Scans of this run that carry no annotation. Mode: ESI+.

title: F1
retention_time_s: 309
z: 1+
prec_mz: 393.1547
mz: [183.1174, 213.1279, 227.1073, 229.1236, 241.1227, 255.1380, 269.1175, 283.1331, 285.1487, 287.1286, 301.1441, 311.1277, 311.1638, 315.1223, 329.1387, 329.1757, 347.1500, 357.1341, 357.1716, 375.1436, 375.1844, 393.1544]
intensity: [17, 17, 17, 16, 24, 20, 17, 32, 14, 17, 30, 26, 15, 15, 42, 21, 31, 36, 17, 56, 14, 100]

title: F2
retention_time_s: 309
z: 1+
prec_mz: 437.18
mz: [107.0855, 173.0962, 255.1380, 267.1366, 271.1333, 281.1167, 295.1323, 299.1271, 309.1478, 313.1432, 327.1229, 327.1591, 337.1436, 355.1547, 359.1511, 373.1291, 373.1664, 383.1487, 391.1805, 401.1620, 419.1308, 419.1768]
intensity: [37, 42, 42, 39, 41, 37, 42, 39, 54, 51, 41, 66, 41, 90, 42, 45, 92, 57, 45, 97, 53, 100]

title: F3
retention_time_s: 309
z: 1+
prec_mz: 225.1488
mz: [81.0701, 85.0286, 95.0856, 107.0856, 109.0648, 109.1014, 121.1013, 123.1169, 125.0962, 139.1118, 149.0963, 151.0756, 167.1069, 183.1381, 207.1383, 225.1488]
intensity: [3, 100, 2, 7, 2, 2, 7, 59, 6, 5, 5, 10, 7, 2, 91, 24]

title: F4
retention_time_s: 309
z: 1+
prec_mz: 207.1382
mz: [81.0701, 85.0286, 119.0856, 123.1170, 151.0757, 161.0964, 189.1278, 207.1381]
intensity: [3, 100, 2, 41, 5, 3, 4, 39]

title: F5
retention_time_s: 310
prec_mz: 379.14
mz: [183.1169, 199.1122, 229.1225, 241.1228, 243.1377, 255.1384, 269.1176, 269.1537, 273.1130, 287.1280, 287.1642, 297.1484, 301.1438, 315.1226, 315.1593, 333.1337, 333.1706, 343.1180, 343.1551, 361.1288, 361.1663, 379.1377]
intensity: [21, 20, 20, 24, 24, 26, 30, 27, 21, 30, 25, 33, 23, 43, 53, 36, 31, 23, 43, 43, 57, 100]

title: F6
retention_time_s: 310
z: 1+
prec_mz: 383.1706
mz: [119.0858, 173.0964, 213.1277, 217.1224, 229.1228, 231.1383, 241.1239, 255.1383, 259.1337, 273.1125, 273.1490, 283.1331, 291.1226, 301.1434, 305.1392, 319.1178, 319.1545, 329.1385, 337.1267, 347.1500, 365.1227, 365.1611]
intensity: [40, 36, 45, 36, 36, 40, 35, 41, 52, 37, 63, 49, 45, 87, 39, 55, 100, 58, 43, 97, 46, 83]

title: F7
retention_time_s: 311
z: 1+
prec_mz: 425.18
mz: [109.0650, 189.0909, 215.1081, 255.1377, 269.1187, 271.1336, 283.1328, 297.1484, 299.1639, 301.1432, 315.1226, 315.1594, 325.1440, 329.1386, 343.1178, 343.1548, 361.1236, 361.1668, 371.1493, 389.1621, 407.1315, 407.1776]
intensity: [37, 38, 36, 48, 48, 36, 44, 53, 36, 52, 53, 56, 53, 45, 39, 100, 50, 89, 53, 73, 45, 83]

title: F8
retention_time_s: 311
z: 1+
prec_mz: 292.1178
mz: [117.0575, 119.0732, 129.0547, 130.0654, 144.0809, 158.0605, 172.0759, 174.0552, 200.0708, 214.0867, 216.0658, 217.0737, 228.0664, 232.0972, 242.0815, 246.1122, 255.1076, 260.0919, 274.1087, 274.1447, 274.1917, 292.1184]
intensity: [11, 6, 5, 5, 5, 8, 18, 6, 21, 6, 4, 38, 5, 100, 10, 9, 9, 44, 9, 5, 5, 28]

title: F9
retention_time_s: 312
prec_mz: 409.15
mz: [139.0307, 171.1172, 175.0077, 229.1220, 255.1373, 271.1329, 283.1321, 285.1484, 299.1279, 299.1638, 317.1387, 327.1232, 327.1596, 345.1339, 345.1709, 355.1561, 363.1428, 373.1279, 373.1661, 391.1389, 391.1778, 409.1476]
intensity: [22, 22, 51, 23, 21, 26, 19, 24, 31, 21, 24, 28, 39, 50, 35, 27, 35, 31, 38, 50, 34, 100]

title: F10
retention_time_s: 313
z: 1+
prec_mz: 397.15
mz: [157.1016, 215.1078, 217.1228, 227.1073, 229.1234, 241.1225, 269.1535, 273.1124, 273.1478, 287.1279, 287.1641, 305.1381, 315.1226, 315.1588, 333.1335, 333.1706, 343.1541, 351.1453, 361.1275, 361.1658, 379.1344, 379.1831]
intensity: [47, 48, 46, 55, 51, 53, 45, 52, 47, 79, 47, 53, 75, 95, 96, 76, 46, 66, 76, 89, 100, 68]

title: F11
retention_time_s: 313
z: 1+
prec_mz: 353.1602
mz: [145.1015, 157.1015, 159.1170, 171.1173, 173.0964, 187.1120, 201.1278, 215.1076, 229.1227, 243.1383, 247.1328, 261.1489, 271.1328, 275.1278, 289.1074, 289.1434, 299.1278, 307.1544, 317.1388, 335.1119, 335.1499, 353.1608]
intensity: [33, 33, 28, 27, 28, 37, 31, 32, 49, 60, 33, 56, 63, 31, 34, 90, 27, 47, 72, 31, 100, 70]

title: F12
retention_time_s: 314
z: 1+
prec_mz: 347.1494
mz: [127.0757, 157.1015, 159.1171, 185.0961, 209.1333, 211.1483, 213.1275, 227.1075, 237.1292, 241.1229, 255.1384, 269.1174, 273.1489, 283.1335, 283.1690, 287.1283, 301.1439, 311.1278, 311.1642, 329.1393, 329.1765, 347.1500]
intensity: [11, 15, 15, 12, 11, 11, 11, 12, 11, 15, 25, 12, 12, 24, 13, 15, 39, 14, 11, 34, 19, 100]

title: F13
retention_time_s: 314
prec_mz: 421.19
mz: [225.1275, 241.1229, 255.1384, 267.1386, 269.1182, 283.1328, 297.1485, 311.1275, 311.1642, 315.1223, 329.1391, 339.1598, 343.1549, 357.1359, 357.1716, 375.1417, 375.1850, 385.1194, 385.1685, 403.1309, 403.1840, 421.1896]
intensity: [21, 29, 24, 22, 21, 21, 26, 35, 29, 21, 23, 47, 21, 32, 53, 37, 21, 22, 39, 56, 51, 100]

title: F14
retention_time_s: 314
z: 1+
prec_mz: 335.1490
mz: [119.0859, 145.1013, 157.1013, 159.1174, 171.1169, 183.1165, 187.1118, 201.1272, 211.1120, 215.1070, 225.1281, 227.1434, 229.1225, 243.1380, 253.1226, 271.1330, 275.1282, 289.1440, 299.1280, 317.1392, 317.1762, 335.1495]
intensity: [18, 19, 22, 21, 21, 19, 22, 21, 19, 20, 21, 20, 35, 36, 22, 51, 21, 49, 34, 66, 23, 100]

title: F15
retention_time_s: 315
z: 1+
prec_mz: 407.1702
mz: [171.1176, 199.1124, 211.1132, 227.1078, 241.1219, 251.1447, 255.1389, 269.1525, 283.1325, 297.1484, 301.1436, 315.1218, 315.1597, 325.1436, 329.1393, 343.1550, 353.1392, 361.1660, 371.1476, 371.1924, 389.1609, 407.1691]
intensity: [16, 15, 15, 15, 17, 16, 21, 17, 24, 28, 23, 14, 22, 34, 15, 51, 17, 34, 32, 17, 63, 100]

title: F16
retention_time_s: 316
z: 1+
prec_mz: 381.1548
mz: [171.1170, 187.1122, 215.1073, 229.1228, 243.1381, 253.1225, 257.1175, 271.1332, 275.1284, 289.1436, 299.1277, 299.1638, 303.1232, 317.1385, 317.1751, 327.1595, 335.1497, 345.1337, 345.1715, 363.1443, 363.1827, 381.1549]
intensity: [38, 31, 34, 40, 40, 31, 42, 60, 32, 48, 67, 43, 31, 100, 36, 32, 46, 65, 65, 91, 39, 93]

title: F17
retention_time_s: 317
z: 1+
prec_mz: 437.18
mz: [159.0809, 215.1072, 227.1070, 241.1231, 253.1219, 267.1397, 281.1535, 285.1483, 299.1278, 309.1485, 313.1435, 327.1602, 331.1544, 355.1550, 359.1499, 373.1274, 373.1661, 383.1473, 391.1394, 401.1589, 419.1301, 419.1750]
intensity: [35, 37, 37, 39, 42, 41, 36, 35, 44, 47, 53, 47, 35, 86, 41, 38, 84, 47, 39, 70, 39, 100]

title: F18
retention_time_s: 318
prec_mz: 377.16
mz: [145.1014, 183.1170, 197.1326, 199.1122, 211.1124, 225.1276, 239.1434, 253.1233, 267.1381, 269.1536, 271.1328, 285.1485, 295.1325, 299.1279, 313.1433, 317.1391, 331.1548, 341.1392, 341.1765, 359.1502, 359.1879, 377.1601]
intensity: [10, 12, 10, 10, 13, 16, 12, 11, 18, 12, 16, 24, 18, 10, 33, 12, 27, 21, 10, 42, 15, 100]

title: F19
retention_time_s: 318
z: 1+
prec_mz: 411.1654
mz: [109.0650, 189.0912, 199.1119, 215.1073, 241.1229, 255.1387, 273.1475, 283.1332, 287.1274, 301.1429, 315.1225, 319.1547, 329.1385, 329.1754, 333.1330, 347.1494, 357.1334, 365.1602, 375.1413, 375.1888, 393.1537, 411.1653]
intensity: [38, 37, 34, 36, 48, 38, 36, 53, 47, 61, 38, 43, 90, 35, 40, 97, 43, 62, 65, 41, 100, 93]

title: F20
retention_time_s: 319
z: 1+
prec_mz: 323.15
mz: [145.1013, 157.1014, 159.1172, 171.1174, 173.0967, 185.1328, 189.0921, 189.1276, 199.1126, 203.1071, 213.1280, 217.1227, 231.1382, 241.1230, 245.1165, 259.1330, 277.1438, 287.1280, 287.1642, 305.1385, 305.1748, 323.1494]
intensity: [31, 26, 30, 27, 28, 25, 24, 26, 24, 31, 32, 39, 42, 29, 30, 78, 58, 47, 27, 89, 29, 100]

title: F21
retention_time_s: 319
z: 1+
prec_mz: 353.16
mz: [159.1169, 173.0967, 187.1122, 201.1276, 215.1073, 229.1227, 243.1021, 243.1382, 247.1324, 257.1180, 261.1483, 271.1331, 275.1281, 289.1081, 289.1435, 299.1274, 307.1176, 307.1540, 317.1387, 335.1118, 335.1495, 353.1597]
intensity: [25, 25, 25, 27, 26, 35, 22, 50, 26, 21, 27, 56, 31, 24, 100, 27, 23, 46, 64, 23, 82, 62]

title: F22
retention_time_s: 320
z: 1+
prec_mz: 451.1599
mz: [107.0856, 109.0647, 161.0959, 163.0762, 173.0963, 281.1537, 283.1328, 327.1237, 327.1567, 341.1385, 341.1760, 369.1316, 369.1719, 387.1369, 387.1876, 397.1648, 405.1482, 415.1384, 415.1862, 433.1490, 433.2021, 447.3470]
intensity: [47, 48, 44, 48, 41, 46, 53, 40, 45, 58, 40, 60, 71, 63, 69, 49, 43, 56, 67, 100, 65, 56]

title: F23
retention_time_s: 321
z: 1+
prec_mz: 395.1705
mz: [182.0814, 187.1121, 229.1228, 243.1382, 257.1177, 267.1378, 271.1328, 285.1485, 289.1433, 295.1323, 299.1277, 303.1592, 313.1433, 317.1390, 331.1542, 335.1496, 341.1390, 349.1283, 349.1663, 359.1498, 377.1609, 395.1708]
intensity: [46, 28, 34, 33, 32, 31, 45, 56, 32, 29, 34, 38, 79, 38, 96, 29, 38, 32, 41, 90, 97, 100]

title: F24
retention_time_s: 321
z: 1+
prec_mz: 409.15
mz: [213.1281, 229.1231, 243.1385, 257.1168, 271.1333, 285.1483, 299.1279, 299.1639, 317.1388, 327.1224, 327.1596, 331.1549, 345.1338, 345.1713, 355.1548, 363.1434, 363.1815, 373.1230, 373.1674, 391.1386, 391.1776, 409.1478]
intensity: [20, 21, 21, 21, 19, 21, 27, 27, 19, 27, 37, 19, 41, 41, 20, 26, 19, 27, 31, 43, 35, 100]

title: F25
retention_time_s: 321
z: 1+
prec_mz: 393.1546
mz: [171.1171, 199.1117, 227.1070, 229.1225, 241.1225, 255.1385, 269.1187, 269.1511, 283.1331, 287.1277, 301.1436, 311.1276, 311.1645, 315.1232, 329.1391, 329.1755, 347.1504, 357.1337, 357.1714, 375.1451, 375.1837, 393.1539]
intensity: [14, 13, 13, 14, 19, 17, 18, 13, 25, 20, 22, 19, 17, 16, 38, 22, 26, 27, 16, 49, 21, 100]

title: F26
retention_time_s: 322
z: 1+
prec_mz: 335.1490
mz: [133.1013, 159.1171, 164.0710, 173.0967, 185.1334, 187.1118, 211.1128, 215.1072, 225.1280, 229.1223, 243.1381, 253.1222, 257.1178, 271.1333, 271.1690, 275.1289, 289.1440, 299.1280, 299.1642, 317.1390, 317.1763, 335.1491]
intensity: [19, 19, 22, 19, 19, 21, 18, 19, 21, 35, 39, 19, 22, 53, 19, 18, 51, 34, 18, 66, 28, 100]

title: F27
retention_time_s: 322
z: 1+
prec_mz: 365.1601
mz: [157.1013, 171.1171, 185.1331, 213.1276, 227.1076, 241.1228, 245.1179, 255.1381, 257.1546, 259.1332, 273.1486, 283.1331, 287.1279, 301.1073, 301.1435, 305.1391, 319.1182, 319.1545, 329.1387, 329.1759, 347.1503, 365.1602]
intensity: [21, 26, 21, 27, 25, 26, 21, 41, 20, 28, 31, 41, 26, 21, 80, 21, 20, 50, 54, 23, 73, 100]

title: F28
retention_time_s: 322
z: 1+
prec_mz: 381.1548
mz: [171.1168, 187.1118, 215.1075, 229.1230, 243.1374, 253.1223, 257.1173, 271.1331, 275.1277, 289.1436, 299.1277, 299.1640, 317.1389, 317.1751, 321.1335, 327.1226, 335.1494, 345.1335, 345.1705, 363.1444, 363.1827, 381.1541]
intensity: [27, 27, 31, 40, 33, 29, 35, 58, 36, 41, 51, 37, 90, 30, 26, 27, 57, 57, 41, 94, 35, 100]

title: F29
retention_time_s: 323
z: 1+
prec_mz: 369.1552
mz: [119.0856, 157.1012, 171.1169, 175.1124, 189.0914, 203.1069, 213.1277, 217.1228, 231.1024, 231.1383, 241.1235, 245.1170, 259.1330, 277.1435, 287.1280, 291.1231, 305.1387, 315.1221, 323.1487, 333.1335, 333.1698, 351.1451]
intensity: [36, 35, 33, 36, 41, 46, 37, 55, 33, 35, 33, 50, 74, 45, 80, 43, 88, 34, 47, 73, 34, 100]

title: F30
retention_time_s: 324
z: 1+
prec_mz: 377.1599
mz: [157.1013, 183.1173, 211.1126, 225.1278, 239.1427, 253.1234, 257.1529, 267.1384, 269.1545, 271.1335, 285.1483, 295.1327, 299.1290, 313.1432, 313.1803, 317.1394, 331.1545, 341.1392, 341.1762, 359.1501, 359.1883, 377.1597]
intensity: [10, 10, 11, 11, 9, 12, 10, 18, 9, 15, 21, 12, 10, 31, 10, 9, 29, 17, 11, 37, 13, 100]

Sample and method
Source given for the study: environmental samples
MS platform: Q Exactive
Study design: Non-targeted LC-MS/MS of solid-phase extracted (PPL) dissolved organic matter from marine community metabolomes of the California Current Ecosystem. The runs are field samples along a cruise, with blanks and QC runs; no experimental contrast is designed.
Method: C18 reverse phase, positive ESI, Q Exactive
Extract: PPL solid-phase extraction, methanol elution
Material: seawater dissolved organic matter
Study: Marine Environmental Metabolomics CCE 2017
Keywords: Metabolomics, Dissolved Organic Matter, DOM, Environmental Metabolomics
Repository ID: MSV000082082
